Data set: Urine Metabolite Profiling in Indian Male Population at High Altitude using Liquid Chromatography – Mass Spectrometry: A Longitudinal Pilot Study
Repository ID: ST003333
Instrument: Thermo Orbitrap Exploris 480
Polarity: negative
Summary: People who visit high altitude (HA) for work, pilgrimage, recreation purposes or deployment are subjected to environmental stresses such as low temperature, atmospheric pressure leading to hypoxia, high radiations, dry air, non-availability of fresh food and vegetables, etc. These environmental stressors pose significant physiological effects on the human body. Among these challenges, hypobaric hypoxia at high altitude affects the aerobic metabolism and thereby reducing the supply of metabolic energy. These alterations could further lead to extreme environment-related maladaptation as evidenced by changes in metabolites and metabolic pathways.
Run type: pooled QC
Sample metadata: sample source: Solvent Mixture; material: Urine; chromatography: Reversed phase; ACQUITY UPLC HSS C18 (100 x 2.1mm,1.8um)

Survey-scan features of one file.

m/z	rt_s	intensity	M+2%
628.0989	84	1.8e6	-
125.0241	85	7.3e6	-
285.0716	85	3.4e6	-
119.0170	85	2.0e6	-
479.0152	86	6.7e6	11
187.0241	86	4.9e6	-
120.0122	86	4.6e6	-
237.0065	86	3.5e6	-
148.0328	86	2.2e6	-
175.0242	87	4.8e6	-
287.0398	87	3.6e6	-
167.0342	87	3.4e6	-
245.1133	87	3.0e6	-
286.1034	87	2.8e6	-
204.0870	87	1.8e6	-
279.0711	88	7.7e6	-
218.0661	88	5.5e6	-
317.0502	88	4.3e6	-
148.9909	88	3.0e6	-
280.0849	88	2.6e6	-
181.0711	88	2.4e6	-
105.0014	88	2.3e6	-
641.2024	88	1.8e6	-
157.0137	88	1.8e6	-
133.0503	89	1.5e7	-
418.1087	89	9.3e6	-
112.0514	89	3.8e6	-
257.0769	90	7.4e6	-
167.0343	90	5.0e6	-
101.0242	90	4.0e6	-
160.0609	90	3.3e6	-
275.0697	90	2.8e6	-
607.1180	90	2.0e6	-
172.0609	91	4.2e6	-
143.0346	91	3.8e6	-
323.0179	91	3.4e6	-
127.0146	91	2.8e6	-
250.0745	91	2.5e6	-
285.9686	91	2.1e6	-
307.9505	91	2.0e6	-
223.0273	91	2.0e6	-
325.9994	91	1.9e6	-
197.0673	92	1.3e7	-
289.0554	92	1.8e6	-
250.0381	93	6.2e6	-
126.0306	94	8.5e6	-
176.9856	94	3.8e6	-
311.9842	94	1.7e6	-
147.0658	95	1.3e7	-
217.9756	95	6.9e6	-
129.0554	95	2.4e6	-
308.0798	95	2.3e6	-
524.0515	96	4.5e6	-
329.0502	97	5.4e6	-
496.0568	97	4.1e6	-
323.9841	97	3.9e6	-
785.0813	97	2.3e6	-
427.0171	97	2.1e6	-
233.0592	97	2.1e6	-
258.0432	97	1.9e6	-
243.0976	97	1.8e6	-
128.0350	98	1.4e7	-
357.9893	98	7.0e6	10
465.0624	98	6.0e6	-
726.0925	98	4.2e6	-
147.0294	98	2.6e6	-
590.0798	98	2.4e6	-
563.0294	98	2.2e6	-
201.0873	98	2.2e6	-
261.0216	98	1.8e6	-
173.0085	99	1.4e7	-
754.0870	99	9.6e6	-
230.0661	99	4.7e6	-
591.0244	99	3.5e6	-
530.1065	99	2.4e6	-
522.0833	99	2.2e6	-
710.0977	99	2.0e6	-
782.0820	100	1.0e7	13
477.0624	100	8.1e6	10
384.0968	100	4.6e6	-
645.1266	100	3.2e6	-
738.0925	100	3.1e6	-
1043.1114	100	2.4e6	-
339.9787	100	2.3e6	-
619.0188	101	3.4e6	17
145.0502	101	2.9e6	-
525.0832	101	2.3e6	-
173.0085	102	1.3e7	-
543.0339	102	4.0e6	-
694.1679	102	3.0e6	-
534.1556	102	2.6e6	-
173.9860	102	2.6e6	-
260.0153	102	2.0e6	-
128.0350	103	1.4e7	-
580.0956	103	6.5e6	-
102.0558	103	6.2e6	-
133.0503	103	5.3e6	-
282.0043	103	3.7e6	-
531.1050	103	2.7e6	-
379.9712	103	2.6e6	-
177.0220	103	1.9e6	-
117.0191	104	1.6e7	-
264.0536	104	6.5e6	-
417.0328	104	3.4e6	-
196.0100	104	2.2e6	-
100.0766	104	1.8e6	-
450.0152	105	7.5e6	11
345.1401	105	5.7e6	-
711.0455	105	4.0e6	-
280.0850	105	3.0e6	-
148.9909	105	2.7e6	-
471.9970	105	2.4e6	-
237.0065	105	2.2e6	-
246.9908	105	2.1e6	-
297.1180	105	2.1e6	-
165.0187	105	2.1e6	-
509.0587	106	5.5e6	-
613.0814	106	3.7e6	-
542.0444	106	3.1e6	-
186.0765	106	2.8e6	-
535.1330	106	2.1e6	-
189.9851	106	1.7e6	-
143.0345	107	7.6e6	-
405.0958	107	5.0e6	-
280.0274	107	4.9e6	-
476.1326	107	4.4e6	-
302.0506	107	3.2e6	-
317.0979	107	2.9e6	-
173.0449	107	2.8e6	-
193.0346	107	2.3e6	-
221.0117	107	2.1e6	-
639.1391	107	2.1e6	-
173.0925	108	1.3e7	-
535.1760	108	9.4e6	-
188.9894	108	2.2e6	-
216.0999	108	2.2e6	-
157.0500	108	2.1e6	-
313.0701	108	2.0e6	-
443.1071	108	1.8e6	-
544.1542	108	6.7e6	-
187.0241	108	5.9e6	-
431.2130	108	5.2e6	-
307.9893	108	4.6e6	-
303.0281	108	4.5e6	-
383.1179	108	3.5e6	-
426.0111	108	2.9e6	-
169.0136	108	2.3e6	-
298.0686	108	2.0e6	-
648.1171	108	2.0e6	-
171.1133	108	2.0e6	-
267.0724	109	3.3e6	-
534.0316	109	3.1e6	-
234.0069	109	2.7e6	-
252.0728	109	1.9e6	-
331.0770	109	1.9e6	-
250.0381	110	1.2e7	7
421.0906	110	9.5e6	-
525.0537	110	5.5e6	-
540.1815	110	4.4e6	-
551.1281	110	3.1e6	-
484.0570	110	2.3e6	-
188.0016	110	2.2e6	-
535.0379	110	2.2e6	-
155.0457	110	2.2e6	-
410.9681	110	2.0e6	-
324.9293	110	1.9e6	-
128.0350	111	1.3e7	-
504.0291	111	1.1e7	12
530.0590	111	5.4e6	-
387.0236	111	5.0e6	-
477.0800	111	4.7e6	-
278.0693	111	4.1e6	-
197.8072	111	3.8e6	-
138.0554	111	3.1e6	-
205.9799	111	2.3e6	-
199.8042	111	2.2e6	-
279.0030	111	2.2e6	-
422.0384	111	2.0e6	-
206.9959	111	2.0e6	-
432.9498	111	1.9e6	-
501.1092	111	1.9e6	-
194.0485	112	1.1e7	5
162.0224	112	9.9e6	-
197.0673	112	8.7e6	-
205.0709	112	3.3e6	-
369.0593	112	2.5e6	-
283.0673	112	2.0e6	-
157.0766	113	5.1e6	-
171.0656	113	3.8e6	-
480.0846	113	2.7e6	-
115.0095	113	1.8e6	-
138.0557	114	1.4e7	-
262.0744	114	8.7e6	5
116.0173	114	6.9e6	-
142.0505	114	2.4e6	-
543.1271	114	1.8e6	-
365.0976	114	1.7e6	-
396.0082	115	8.3e6	16
329.0866	115	5.7e6	-
597.0900	115	3.3e6	20
